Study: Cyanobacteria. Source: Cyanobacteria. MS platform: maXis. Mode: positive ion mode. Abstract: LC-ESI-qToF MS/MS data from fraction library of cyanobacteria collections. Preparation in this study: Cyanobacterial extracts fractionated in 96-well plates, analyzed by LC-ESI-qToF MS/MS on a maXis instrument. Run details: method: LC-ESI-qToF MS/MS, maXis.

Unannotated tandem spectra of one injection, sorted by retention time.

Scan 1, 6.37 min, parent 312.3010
(84.1128; 6)
(113.0964; 5)
(114.0934; 5)
(121.1007; 4)
(133.1019; 5)
(148.1185; 4)
(156.1335; 5)
(157.1402; 5)
(165.1656; 5)
(183.1436; 4)
(184.1631; 5)
(193.1510; 5)
(235.0973; 5)
(238.2480; 5)
(252.9182; 5)
(267.1541; 4)
(269.2434; 4)
(278.1333; 4)
(280.2623; 100)
(280.9585; 6)
(281.2643; 23)
(310.1730; 13)

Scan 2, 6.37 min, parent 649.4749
(176.0305; 18)
(191.1893; 15)
(225.2122; 16)
(242.2026; 17)
(255.0974; 15)
(321.2451; 15)
(322.2413; 23)
(331.2204; 31)
(334.2663; 100)
(335.2742; 74)
(338.1510; 16)
(338.1986; 18)
(353.2484; 28)
(357.0893; 16)
(378.1751; 15)
(381.9116; 15)
(412.2825; 22)
(414.3583; 19)
(439.7700; 15)
(481.0712; 16)
(584.0106; 20)
(594.5139; 17)

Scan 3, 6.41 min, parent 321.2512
(109.1052; 13)
(111.1163; 13)
(119.0856; 12)
(133.1091; 13)
(165.1608; 24)
(181.1578; 13)
(184.1743; 12)
(209.1545; 16)
(215.1806; 12)
(225.1828; 13)
(234.2045; 13)
(245.7628; 14)
(261.2176; 15)
(263.2403; 20)
(279.1911; 22)
(279.2284; 100)
(280.9091; 12)
(281.0292; 13)
(319.1674; 16)
(319.2205; 27)
(319.2599; 31)
(319.2919; 13)

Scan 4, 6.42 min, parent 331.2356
(57.9077; 81)
(142.0681; 72)
(161.9461; 97)
(208.2077; 76)
(214.9150; 79)
(220.9262; 72)
(235.2046; 74)
(249.9993; 71)
(251.2029; 62)
(252.8681; 64)
(267.1749; 64)
(268.0989; 100)
(272.1092; 62)
(273.1871; 83)
(290.2897; 69)

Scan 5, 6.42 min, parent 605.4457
(96.9247; 78)
(194.0099; 88)
(248.8897; 74)
(256.0971; 82)
(279.2037; 100)
(280.1857; 76)
(285.1884; 100)
(286.3088; 76)
(287.3132; 78)
(293.1349; 76)
(295.2002; 84)
(312.2656; 94)
(321.2295; 78)
(321.2545; 88)
(331.2151; 80)
(334.2870; 90)
(350.2033; 88)
(412.2875; 80)
(435.2043; 76)
(448.1919; 76)
(603.2776; 78)
(603.4067; 96)

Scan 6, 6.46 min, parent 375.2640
(105.0723; 16)
(122.0942; 16)
(218.1186; 10)
(246.1573; 11)
(247.1842; 15)
(252.2289; 9)
(260.2317; 10)
(264.1964; 8)
(275.1790; 13)
(275.7356; 8)
(276.1926; 100)
(276.2283; 10)
(277.1999; 20)
(279.1950; 10)
(305.9341; 10)
(312.9185; 8)
(318.8649; 10)
(329.9161; 11)
(355.2792; 9)
(372.2863; 15)
(373.2331; 12)
(373.2944; 9)

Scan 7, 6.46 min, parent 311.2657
(95.0934; 14)
(134.1030; 18)
(135.0379; 21)
(137.0995; 21)
(137.1322; 16)
(144.1441; 14)
(151.1131; 20)
(155.1089; 16)
(156.1380; 13)
(158.9584; 14)
(158.9885; 14)
(168.1385; 13)
(170.1653; 18)
(197.0208; 14)
(229.9986; 16)
(251.1932; 17)
(259.0323; 17)
(272.2829; 16)
(280.2610; 100)
(281.2639; 38)
(309.1662; 17)
(309.2712; 14)

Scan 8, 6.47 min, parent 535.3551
(137.1391; 25)
(169.1543; 28)
(191.0960; 24)
(226.1094; 26)
(237.1476; 91)
(238.1469; 28)
(276.2018; 25)
(279.1915; 36)
(304.2376; 26)
(310.2310; 30)
(311.2288; 31)
(332.2176; 60)
(336.1854; 24)
(350.2258; 25)
(351.2374; 24)
(360.2560; 24)
(379.1748; 24)
(412.8328; 27)
(423.9958; 28)
(464.2943; 100)
(465.2939; 38)
(517.2244; 25)

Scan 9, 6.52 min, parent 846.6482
(142.0467; 6)
(250.8150; 6)
(259.8980; 6)
(327.0126; 5)
(333.1997; 5)
(334.2749; 19)
(337.1825; 5)
(350.2516; 5)
(410.8539; 5)
(480.2240; 6)
(515.2350; 5)
(528.6714; 5)
(535.3325; 100)
(536.2169; 5)
(536.3408; 38)
(537.3409; 12)
(538.3426; 8)
(546.3483; 5)
(575.2858; 5)
(624.8243; 5)
(756.7853; 5)
(775.2053; 6)

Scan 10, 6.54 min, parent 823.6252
(203.0533; 5)
(217.1176; 6)
(295.1249; 5)
(299.1974; 6)
(301.0455; 6)
(311.2522; 5)
(333.2180; 7)
(348.1095; 6)
(422.2577; 5)
(423.2915; 5)
(449.2416; 5)
(449.2711; 9)
(464.2933; 6)
(469.1795; 6)
(490.2640; 6)
(490.8459; 6)
(497.7444; 6)
(533.1152; 6)
(535.3347; 100)
(536.3395; 26)
(537.3362; 10)
(537.8036; 7)

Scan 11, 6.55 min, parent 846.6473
(233.9669; 6)
(300.2552; 9)
(332.2087; 7)
(334.2736; 11)
(407.3718; 6)
(464.3164; 6)
(466.9577; 7)
(468.9209; 7)
(469.8221; 10)
(500.1006; 7)
(511.7983; 6)
(520.8296; 7)
(532.8762; 6)
(535.3318; 100)
(536.3336; 44)
(536.4014; 8)
(537.3366; 14)
(538.3345; 10)
(682.7489; 7)
(746.7554; 8)
(771.1212; 7)
(827.2313; 7)

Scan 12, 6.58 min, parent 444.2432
(180.0649; 76)
(186.1112; 62)
(187.1766; 58)
(203.1101; 58)
(249.8987; 61)
(276.1558; 71)
(285.1680; 58)
(289.0837; 59)
(319.0821; 61)
(349.9985; 71)
(383.4153; 70)
(386.2421; 75)
(397.0023; 62)
(398.3041; 62)
(399.9940; 59)
(401.0337; 62)
(401.1598; 81)
(408.2480; 66)
(409.2501; 63)
(409.7656; 62)
(425.2713; 61)
(439.2344; 100)

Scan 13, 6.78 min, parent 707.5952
(348.2867; 27)
(349.2898; 6)
(382.2717; 100)
(383.2745; 22)
(384.2786; 3)

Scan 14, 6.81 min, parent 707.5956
(348.2861; 30)
(349.2897; 11)
(382.2714; 100)
(383.2739; 22)
(384.2773; 3)

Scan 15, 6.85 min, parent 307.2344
(149.1182; 68)
(166.1620; 60)
(169.0971; 68)
(178.9205; 64)
(181.1236; 66)
(202.1661; 73)
(210.8692; 66)
(213.0744; 56)
(214.0546; 64)
(231.2194; 56)
(234.8989; 67)
(243.0893; 67)
(246.2336; 63)
(262.9030; 63)
(267.1561; 100)
(275.6956; 56)
(277.0555; 63)
(290.8963; 62)
(303.1858; 68)
(305.1536; 81)
(305.2011; 70)
(305.2483; 86)

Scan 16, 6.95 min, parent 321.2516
(109.1070; 14)
(123.1215; 16)
(152.0246; 14)
(165.1207; 23)
(166.1417; 16)
(169.1180; 16)
(174.2160; 15)
(205.1972; 13)
(210.8868; 14)
(236.7667; 13)
(237.1804; 14)
(243.1486; 14)
(245.2257; 30)
(255.1136; 14)
(263.1196; 14)
(279.1880; 39)
(279.2313; 100)
(280.2421; 17)
(282.9038; 14)
(285.9146; 16)
(294.2785; 18)
(298.0381; 14)

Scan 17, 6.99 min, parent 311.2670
(149.1280; 61)
(160.9974; 54)
(162.1207; 70)
(169.0403; 57)
(180.0486; 71)
(188.8246; 73)
(198.1090; 51)
(208.2131; 54)
(208.9979; 73)
(227.8905; 57)
(235.1151; 51)
(251.1844; 62)
(252.7854; 51)
(266.1987; 62)
(280.1086; 51)
(280.2736; 100)
(288.9294; 79)
(290.9237; 62)
(296.7131; 54)
(305.3529; 71)
(306.9374; 55)
(309.1339; 84)

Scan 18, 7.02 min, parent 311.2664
(82.0215; 65)
(133.1022; 58)
(135.0357; 57)
(146.1031; 57)
(174.9920; 58)
(197.0182; 49)
(214.9277; 74)
(235.9163; 78)
(249.2210; 51)
(251.2011; 64)
(266.9335; 64)
(267.1611; 49)
(270.9121; 53)
(275.7061; 62)
(280.2589; 56)
(281.2661; 99)
(286.0966; 60)
(288.9213; 51)
(293.1724; 51)
(293.2201; 75)
(293.7144; 59)
(309.1320; 100)

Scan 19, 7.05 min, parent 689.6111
(99.0444; 7)
(163.1003; 11)
(174.9391; 8)
(276.2017; 7)
(285.1712; 8)
(290.2010; 8)
(294.3010; 8)
(347.3036; 8)
(348.2854; 100)
(348.9004; 7)
(349.2814; 11)
(364.2585; 21)
(368.3051; 10)
(379.1785; 7)
(435.8516; 9)
(450.3512; 7)
(526.7642; 7)
(582.3240; 11)
(615.0464; 7)
(615.8314; 7)
(649.0333; 7)
(658.9175; 8)

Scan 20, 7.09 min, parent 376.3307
(95.0816; 64)
(121.0985; 60)
(145.9465; 67)
(148.0798; 71)
(194.9142; 65)
(209.1157; 65)
(223.1025; 67)
(235.1309; 59)
(246.1025; 68)
(249.0713; 71)
(249.1419; 84)
(295.1551; 71)
(297.1622; 68)
(299.1658; 64)
(310.8655; 75)
(311.2025; 78)
(313.2111; 65)
(317.9022; 71)
(341.7216; 76)
(355.2976; 95)
(373.2680; 78)
(374.1683; 100)

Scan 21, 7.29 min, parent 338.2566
(103.0781; 100)
(109.0962; 65)
(114.0894; 61)
(123.1156; 70)
(132.9944; 71)
(133.0954; 68)
(146.0599; 90)
(162.9812; 74)
(177.1577; 91)
(220.8701; 75)
(224.9082; 64)
(243.2172; 62)
(246.1468; 85)
(259.2120; 70)
(259.9688; 74)
(261.2283; 65)
(292.9067; 59)
(294.2026; 59)
(300.8592; 80)
(316.2054; 75)
(320.8730; 70)
(321.3116; 70)

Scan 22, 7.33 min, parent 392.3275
(123.0661; 22)
(137.0812; 22)
(149.0798; 21)
(165.1099; 21)
(177.1208; 23)
(220.1661; 49)
(221.1741; 100)
(222.1799; 61)
(236.1619; 49)
(250.1774; 84)
(262.1793; 57)
(268.9505; 26)
(276.1925; 33)
(285.1691; 23)
(285.9725; 21)
(303.1815; 27)
(316.2906; 26)
(347.4233; 21)
(374.3025; 53)
(376.3178; 24)
(390.2729; 41)
(390.2998; 31)

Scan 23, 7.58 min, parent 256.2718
(113.0691; 65)
(126.9679; 52)
(128.0759; 100)
(147.1177; 62)
(149.1294; 56)
(174.0638; 49)
(178.9848; 62)
(181.9634; 64)
(183.9124; 47)
(184.0987; 51)
(190.1591; 84)
(195.9107; 100)
(213.9211; 52)
(215.0171; 67)
(220.1606; 66)
(223.7842; 61)
(224.1982; 59)
(233.0879; 76)
(234.9313; 51)
(237.2143; 49)
(242.2806; 59)
(251.0704; 67)

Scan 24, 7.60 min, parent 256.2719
(107.0871; 58)
(123.1156; 62)
(125.1268; 57)
(129.0872; 66)
(133.1028; 100)
(140.1344; 65)
(145.1066; 76)
(146.9658; 62)
(146.9852; 68)
(147.1179; 55)
(151.1092; 80)
(181.0895; 77)
(188.9810; 58)
(189.1890; 61)
(190.1656; 62)
(197.1106; 59)
(206.8832; 69)
(208.8661; 61)
(210.9625; 59)
(213.9156; 64)
(240.2035; 61)
(247.1566; 62)

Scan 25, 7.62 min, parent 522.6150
(119.1617; 55)
(131.0734; 54)
(158.9648; 100)
(212.0768; 67)
(270.9025; 72)
(272.3195; 72)
(275.2009; 69)
(277.1756; 54)
(320.9194; 58)
(321.2297; 58)
(341.2444; 60)
(371.2108; 59)
(420.8263; 91)
(424.8863; 62)
(442.8695; 71)
(451.4848; 68)
(456.8419; 64)
(461.3751; 56)
(469.0161; 63)
(479.0433; 69)
(480.9968; 87)
(497.0834; 62)

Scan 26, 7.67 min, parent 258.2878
(59.0613; 22)
(95.9218; 20)
(113.0624; 29)
(120.0842; 26)
(121.1028; 18)
(135.1163; 19)
(136.9245; 20)
(149.1278; 19)
(151.1103; 26)
(156.9830; 23)
(158.9280; 19)
(160.1220; 18)
(164.8535; 21)
(170.0144; 26)
(180.9869; 20)
(207.1754; 36)
(214.1098; 24)
(218.9391; 18)
(225.1821; 18)
(239.1733; 19)
(256.2620; 100)
(256.7114; 23)

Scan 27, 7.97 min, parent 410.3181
(83.0612; 71)
(101.0572; 97)
(125.1311; 85)
(155.1077; 100)
(183.0200; 68)
(220.9274; 64)
(225.0573; 61)
(255.1518; 66)
(294.2194; 68)
(305.1480; 75)
(335.2591; 71)
(342.8673; 61)
(363.2365; 42)
(369.1960; 75)
(376.3132; 76)
(389.8056; 68)
(407.2431; 71)
(408.2036; 73)

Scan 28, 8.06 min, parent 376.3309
(121.1012; 71)
(128.9540; 89)
(149.1335; 79)
(215.2628; 89)
(226.9519; 74)
(227.1738; 79)
(231.1570; 80)
(248.1812; 79)
(250.1420; 64)
(262.1464; 77)
(277.1297; 77)
(278.1777; 69)
(281.1466; 85)
(289.1284; 77)
(290.1852; 87)
(307.2385; 100)
(335.1399; 67)
(335.2492; 69)
(342.2237; 93)
(361.2325; 66)
(374.1661; 67)
(374.2757; 84)

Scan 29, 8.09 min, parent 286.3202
(95.0878; 15)
(110.1007; 14)
(123.1135; 12)
(144.0998; 17)
(161.1318; 18)
(181.8752; 15)
(189.1681; 14)
(193.0494; 15)
(206.7689; 19)
(209.1885; 13)
(215.2073; 12)
(220.9392; 17)
(224.7474; 19)
(228.2249; 13)
(237.9173; 15)
(242.8515; 18)
(242.9321; 14)
(253.2168; 12)
(267.2161; 14)
(268.2954; 14)
(279.7166; 14)
(284.2950; 100)

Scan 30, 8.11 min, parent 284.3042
(97.0991; 42)
(107.0828; 41)
(125.0955; 41)
(125.1333; 50)
(128.9333; 45)
(135.1328; 41)
(144.1423; 51)
(156.1356; 42)
(168.9861; 48)
(173.0150; 44)
(173.1695; 43)
(177.1893; 42)
(207.1864; 61)
(208.2018; 41)
(224.9289; 57)
(228.0801; 47)
(228.2327; 100)
(238.9709; 45)
(245.1328; 52)
(265.2376; 62)
(267.1611; 56)
(282.2791; 61)

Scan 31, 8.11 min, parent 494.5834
(86.9290; 36)
(169.0845; 34)
(197.0181; 38)
(210.0525; 34)
(242.2793; 54)
(245.9499; 32)
(259.1574; 37)
(269.1459; 51)
(288.9203; 100)
(341.8399; 45)
(353.1406; 31)
(402.2301; 30)
(410.8418; 29)
(424.8940; 38)
(425.8587; 35)
(425.8957; 39)
(426.7998; 37)
(462.0674; 30)
(490.3948; 26)
(492.0547; 53)

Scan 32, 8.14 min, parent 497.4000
(159.0336; 7)
(226.9508; 21)
(243.1484; 8)
(254.1352; 10)
(261.1088; 9)
(272.7131; 7)
(325.2689; 8)
(348.7740; 12)
(365.0503; 13)
(375.9299; 8)
(383.8200; 8)
(391.0203; 8)
(394.1475; 8)
(406.8331; 8)
(438.7483; 7)
(439.2779; 8)
(458.9106; 7)
(464.9034; 7)
(483.9904; 7)
(494.5628; 100)
(495.3473; 9)
(495.5638; 81)

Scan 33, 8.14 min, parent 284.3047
(81.8988; 31)
(85.8891; 24)
(95.0448; 37)
(98.9671; 24)
(99.9198; 25)
(109.0981; 24)
(113.0625; 28)
(117.9933; 25)
(126.1460; 31)
(130.1178; 29)
(131.0890; 31)
(150.1359; 22)
(169.0351; 29)
(175.8880; 25)
(191.1811; 25)
(216.9297; 24)
(227.2029; 26)
(228.2320; 100)
(239.8637; 22)
(268.2908; 24)
(279.1633; 22)
(282.2741; 27)

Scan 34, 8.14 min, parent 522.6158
(183.0171; 67)
(207.0945; 62)
(232.9296; 76)
(235.1279; 72)
(264.9175; 64)
(271.3181; 78)
(281.8969; 64)
(297.7459; 100)
(325.2115; 79)
(327.2065; 60)
(378.9731; 72)
(406.8732; 62)
(438.8317; 62)
(447.2899; 79)
(463.8997; 66)
(474.1844; 76)
(484.0955; 79)
(489.7786; 60)
(509.9397; 66)
(518.0889; 62)
(519.4036; 72)
(520.5790; 74)

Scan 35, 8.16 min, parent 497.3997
(152.0665; 6)
(226.9499; 11)
(250.1409; 5)
(279.2103; 5)
(289.9303; 6)
(300.9281; 7)
(348.3546; 7)
(350.8777; 6)
(354.4059; 6)
(392.9360; 6)
(397.1926; 7)
(402.7612; 5)
(405.2736; 6)
(408.8876; 7)
(448.7777; 6)
(449.5201; 7)
(477.7499; 7)
(480.4422; 5)
(494.5635; 100)
(494.6702; 7)
(494.8667; 5)
(495.5675; 53)

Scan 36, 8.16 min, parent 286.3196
(143.0852; 14)
(156.0014; 15)
(159.1192; 16)
(191.1677; 14)
(207.1349; 14)
(220.9261; 37)
(228.2364; 26)
(229.2362; 29)
(231.2048; 14)
(241.0862; 14)
(244.2207; 15)
(268.3030; 30)
(277.3477; 15)
(284.2919; 100)

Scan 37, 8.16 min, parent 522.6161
(184.8799; 59)
(228.9376; 51)
(239.9318; 49)
(270.3141; 93)
(272.3258; 47)
(305.0716; 63)
(335.7623; 51)
(390.3993; 55)
(466.1107; 55)
(468.2488; 51)
(479.7968; 50)
(480.4946; 64)
(488.1114; 76)
(507.9109; 58)
(519.3136; 46)
(519.3580; 39)
(519.4406; 59)
(520.1711; 46)
(520.3164; 88)
(520.5681; 100)

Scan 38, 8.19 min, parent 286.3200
(97.1011; 14)
(116.1050; 18)
(131.0573; 20)
(147.9977; 15)
(172.1026; 19)
(196.0779; 13)
(198.0448; 13)
(199.1892; 14)
(202.9512; 14)
(213.1155; 18)
(216.9476; 12)
(228.2363; 25)
(233.1427; 18)
(233.8634; 16)
(257.1657; 17)
(266.0822; 19)
(266.1991; 21)
(269.2995; 20)
(284.2927; 100)
(284.3286; 50)
(284.7449; 14)

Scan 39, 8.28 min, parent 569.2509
(105.8589; 34)
(194.9314; 33)
(226.9505; 100)
(288.9247; 34)
(294.9400; 35)
(321.2331; 65)
(341.2455; 41)
(351.1836; 41)
(353.0809; 37)
(357.1804; 39)
(362.9308; 87)
(363.8579; 34)
(430.9099; 88)
(454.8190; 33)
(469.8007; 34)
(499.1531; 34)
(505.2100; 37)
(510.7589; 47)
(523.2035; 35)
(542.1420; 40)
(543.3846; 34)
(566.8439; 33)

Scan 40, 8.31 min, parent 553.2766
(135.0034; 74)
(143.1390; 60)
(199.1134; 67)
(213.1708; 70)
(249.8892; 64)
(252.1944; 60)
(288.9146; 100)
(322.2505; 61)
(374.3462; 61)
(378.3115; 61)
(399.3495; 70)
(407.2354; 63)
(408.4412; 70)
(487.8741; 63)
(499.2865; 76)
(509.9900; 63)
(518.3209; 60)
(518.8240; 80)
(536.9733; 64)
(539.3002; 63)
(545.9440; 64)
(551.3900; 60)

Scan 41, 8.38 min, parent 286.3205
(76.0715; 17)
(95.0837; 17)
(114.0213; 16)
(135.1166; 15)
(172.9888; 17)
(174.8708; 22)
(210.1823; 15)
(221.9360; 18)
(226.9482; 17)
(227.2002; 17)
(229.2387; 20)
(234.8597; 17)
(238.1869; 21)
(239.1462; 19)
(240.9193; 15)
(241.0243; 19)
(242.8229; 21)
(243.2232; 17)
(263.8660; 18)
(279.1842; 19)
(283.2823; 15)
(284.2952; 100)

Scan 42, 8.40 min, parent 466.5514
(141.0165; 75)
(202.0559; 86)
(222.9421; 67)
(258.8912; 65)
(263.1163; 56)
(287.2048; 63)
(313.1790; 63)
(314.8401; 67)
(323.1403; 62)
(335.2333; 59)
(352.8373; 71)
(355.1590; 59)
(367.2021; 60)
(404.0679; 100)
(419.1693; 62)
(422.1779; 81)
(428.3632; 59)
(428.8535; 65)
(432.0869; 75)
(446.3560; 60)
(448.7982; 57)
(453.5076; 67)

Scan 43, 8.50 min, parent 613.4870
(158.9583; 62)
(172.0868; 61)
(223.0968; 54)
(242.9222; 86)
(257.2193; 64)
(279.1171; 59)
(304.1996; 54)
(320.3060; 71)
(344.3098; 58)
(367.8816; 67)
(389.7466; 66)
(449.9462; 57)
(459.4954; 54)
(473.8815; 62)
(475.8766; 64)
(512.7892; 54)
(522.4977; 72)
(584.2376; 66)
(592.7739; 63)
(592.9048; 64)
(610.2782; 64)
(611.5010; 100)

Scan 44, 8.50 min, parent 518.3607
(156.8850; 25)
(224.1177; 35)
(235.1282; 26)
(270.3095; 43)
(278.2134; 28)
(279.9890; 24)
(322.8723; 23)
(369.0622; 28)
(446.3144; 24)
(447.8125; 39)
(465.8785; 24)
(474.4753; 28)
(499.1483; 23)
(515.0858; 30)
(515.3754; 100)
(515.5227; 39)
(516.3669; 39)
(516.4213; 30)
(516.5386; 28)

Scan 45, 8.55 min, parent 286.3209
(114.1210; 72)
(141.1631; 100)
(181.1693; 88)
(216.9062; 100)
(231.9040; 96)
(248.2021; 80)
(268.2842; 82)
(271.2033; 92)
(284.2174; 76)
(284.3045; 68)

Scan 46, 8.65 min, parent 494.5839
(125.0445; 30)
(175.1002; 30)
(190.0551; 28)
(199.0547; 27)
(210.1164; 38)
(220.9355; 28)
(223.1270; 30)
(226.9467; 30)
(240.2622; 46)
(242.2705; 39)
(243.2889; 28)
(282.7137; 34)
(288.9266; 100)
(295.0775; 30)
(321.2387; 46)
(345.9892; 34)
(363.1450; 31)
(426.8376; 27)
(445.9706; 28)
(491.8878; 28)
(492.5526; 58)
(492.5900; 34)

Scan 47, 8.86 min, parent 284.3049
(117.1063; 87)
(122.0267; 69)
(136.1200; 69)
(144.1344; 67)
(148.9894; 67)
(163.1434; 100)
(177.1652; 82)
(187.1026; 65)
(215.1918; 78)
(215.8580; 80)
(216.9178; 73)
(220.9464; 80)
(237.9900; 91)
(243.0862; 87)
(243.2197; 64)
(245.1978; 85)
(246.1150; 73)
(261.2051; 80)
(263.1000; 73)
(268.2976; 62)
(270.2241; 75)
(282.1340; 69)

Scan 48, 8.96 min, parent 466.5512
(135.0518; 58)
(181.1561; 64)
(242.2856; 64)
(264.8239; 58)
(270.3167; 82)
(271.2068; 64)
(303.1902; 73)
(309.1523; 62)
(312.1446; 56)
(330.9146; 62)
(332.1360; 59)
(340.8727; 67)
(362.1891; 61)
(366.1353; 55)
(375.6988; 61)
(379.7759; 68)
(381.2979; 100)
(428.0135; 55)
(457.7989; 68)
(464.2261; 77)
(464.4019; 65)
(464.8309; 59)

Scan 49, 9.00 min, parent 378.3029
(174.0327; 60)
(175.9599; 57)
(215.0992; 69)
(226.9608; 55)
(245.1084; 82)
(278.2539; 58)
(286.1813; 60)
(295.1665; 55)
(295.2041; 61)
(304.1760; 69)
(313.2188; 58)
(323.2272; 60)
(335.7667; 87)
(337.1978; 76)
(337.2746; 54)
(341.2354; 75)
(341.3110; 58)
(347.0934; 76)
(360.2703; 100)
(371.1729; 67)
(376.2638; 46)

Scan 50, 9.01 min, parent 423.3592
(163.1513; 43)
(187.1441; 70)
(220.9295; 74)
(259.0297; 45)
(277.1758; 46)
(285.9119; 43)
(288.9234; 100)
(296.1999; 43)
(300.2419; 49)
(316.1844; 54)
(323.2521; 46)
(330.8973; 45)
(356.9026; 49)
(378.1958; 44)
(382.0919; 52)
(385.1989; 45)
(385.2262; 39)
(392.8538; 52)
(403.0575; 42)
(406.2404; 48)
(407.2720; 53)
(415.1826; 53)

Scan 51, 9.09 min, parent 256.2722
(86.0589; 95)
(112.9568; 98)
(135.1142; 63)
(141.1631; 63)
(150.1286; 70)
(154.1621; 93)
(165.1606; 78)
(191.1454; 73)
(193.9015; 67)
(195.1367; 73)
(205.1572; 100)
(212.9962; 77)
(214.1422; 73)
(231.0435; 87)
(233.9849; 72)
(235.7388; 68)
(238.2512; 67)

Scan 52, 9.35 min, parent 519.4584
(159.1366; 38)
(180.1635; 42)
(184.8841; 40)
(226.9532; 38)
(269.1458; 42)
(269.7992; 36)
(270.3113; 100)
(354.7992; 35)
(406.2795; 50)
(424.7379; 36)
(428.2480; 39)
(452.2921; 34)
(455.0901; 37)
(456.4413; 40)
(474.1890; 41)
(483.2904; 35)
(490.7617; 38)
(504.5073; 37)
(510.3535; 37)
(516.5392; 39)
(517.3639; 55)
(517.4733; 37)

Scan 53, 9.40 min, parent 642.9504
(134.9965; 48)
(145.0993; 52)
(193.0436; 57)
(226.9558; 78)
(241.9246; 55)
(246.1624; 52)
(273.1448; 51)
(301.2046; 49)
(353.2606; 50)
(356.9436; 62)
(359.2523; 50)
(373.8921; 56)
(377.2130; 58)
(428.8745; 48)
(439.8672; 49)
(441.8187; 48)
(597.8005; 55)
(639.5132; 58)
(639.9196; 65)
(639.9548; 55)
(640.4386; 100)
(640.9773; 57)

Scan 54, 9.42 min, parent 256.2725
(65.0554; 63)
(109.1053; 82)
(112.1123; 77)
(123.1199; 63)
(149.1231; 51)
(151.1082; 58)
(189.1585; 80)
(191.1786; 71)
(195.9941; 72)
(201.1207; 78)
(211.1500; 69)
(215.0342; 48)
(219.2224; 75)
(231.0503; 82)
(233.0453; 71)
(240.2740; 65)
(241.1541; 100)

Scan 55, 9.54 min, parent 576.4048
(172.0425; 30)
(186.0726; 27)
(205.1289; 40)
(226.9550; 51)
(254.7959; 31)
(280.1789; 32)
(288.9132; 36)
(292.2086; 34)
(297.2382; 26)
(338.3676; 36)
(374.8969; 28)
(397.2480; 28)
(474.9177; 31)
(496.5550; 27)
(510.8531; 35)
(572.9634; 31)
(573.3937; 34)
(573.4362; 100)
(573.5067; 63)
(573.9039; 56)
(574.5163; 35)
(574.8754; 34)

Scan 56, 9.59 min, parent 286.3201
(107.0682; 38)
(119.8838; 43)
(126.0521; 40)
(133.1020; 39)
(176.1521; 37)
(186.9856; 39)
(190.1011; 34)
(192.1014; 43)
(207.1665; 27)
(217.1143; 37)
(220.9323; 100)
(228.8800; 30)
(244.8864; 46)
(246.8556; 33)
(261.8940; 46)
(268.2962; 73)
(284.2894; 94)
(284.3247; 59)
(284.7108; 37)

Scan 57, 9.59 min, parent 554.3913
(121.0985; 64)
(144.0723; 100)
(158.9640; 75)
(210.1070; 80)
(220.9288; 69)
(224.2485; 64)
(263.1194; 81)
(275.1739; 80)
(294.1439; 80)
(398.9073; 90)
(415.2949; 78)
(420.8906; 85)
(430.8465; 68)
(447.7951; 78)
(459.2943; 85)
(488.8071; 68)
(497.4772; 68)
(499.3523; 66)
(543.8801; 69)
(551.5283; 68)
(551.6273; 68)
(552.3991; 83)

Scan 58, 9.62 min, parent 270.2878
(103.0862; 69)
(109.0984; 100)
(123.1134; 88)
(132.9784; 82)
(140.0990; 88)
(155.9593; 90)
(156.2055; 76)
(174.1848; 88)
(209.1452; 94)
(213.8573; 92)
(222.1469; 75)
(224.1687; 71)
(229.1337; 82)
(252.2769; 84)
(268.2556; 71)

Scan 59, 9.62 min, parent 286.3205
(129.0216; 79)
(133.0978; 69)
(161.1292; 64)
(220.9363; 100)
(233.8911; 79)
(266.2514; 84)
(284.2910; 57)
(284.3188; 74)

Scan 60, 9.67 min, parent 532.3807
(105.0677; 35)
(145.1062; 36)
(175.1339; 35)
(177.1017; 28)
(188.1032; 40)
(199.1159; 32)
(214.8125; 52)
(226.9450; 48)
(228.0978; 37)
(231.9344; 36)
(237.1802; 34)
(257.1360; 38)
(301.2247; 31)
(323.0615; 37)
(334.1855; 48)
(335.1786; 30)
(440.3340; 32)
(521.3559; 95)
(521.8514; 28)
(529.4581; 36)
(530.3944; 100)
(530.8735; 34)

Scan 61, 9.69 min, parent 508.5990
(127.0820; 51)
(158.9632; 51)
(174.9415; 63)
(181.0379; 61)
(233.1148; 81)
(247.8791; 51)
(256.2557; 48)
(256.2971; 46)
(306.8948; 94)
(343.2574; 60)
(369.8074; 60)
(372.1766; 52)
(407.3428; 63)
(422.7911; 65)
(430.3960; 51)
(435.9052; 49)
(442.8681; 46)
(443.1530; 57)
(464.8816; 53)
(484.6646; 78)
(505.4113; 57)
(506.5626; 100)

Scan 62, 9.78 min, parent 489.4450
(166.0881; 73)
(216.9917; 58)
(226.9498; 84)
(270.9843; 49)
(288.9220; 96)
(295.0396; 49)
(341.1965; 47)
(351.1912; 49)
(356.9059; 49)
(420.1487; 62)
(421.0997; 61)
(422.3504; 73)
(425.8918; 54)
(435.9978; 58)
(445.8062; 59)
(454.3141; 61)
(486.3511; 100)
(486.4981; 48)
(487.3791; 70)
(487.5182; 56)
(487.7819; 52)
(487.8303; 56)

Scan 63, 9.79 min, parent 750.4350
(136.1227; 8)
(226.9484; 18)
(227.9450; 6)
(328.1475; 7)
(346.2147; 7)
(350.0768; 6)
(510.8670; 6)
(523.5770; 6)
(636.8571; 6)
(692.0061; 6)
(693.3538; 19)
(693.7455; 8)
(695.3443; 6)
(705.5590; 6)
(709.2380; 7)
(709.3795; 100)
(709.5826; 6)
(710.3847; 66)
(711.3759; 81)
(711.7473; 8)
(712.3786; 13)
(746.8646; 7)
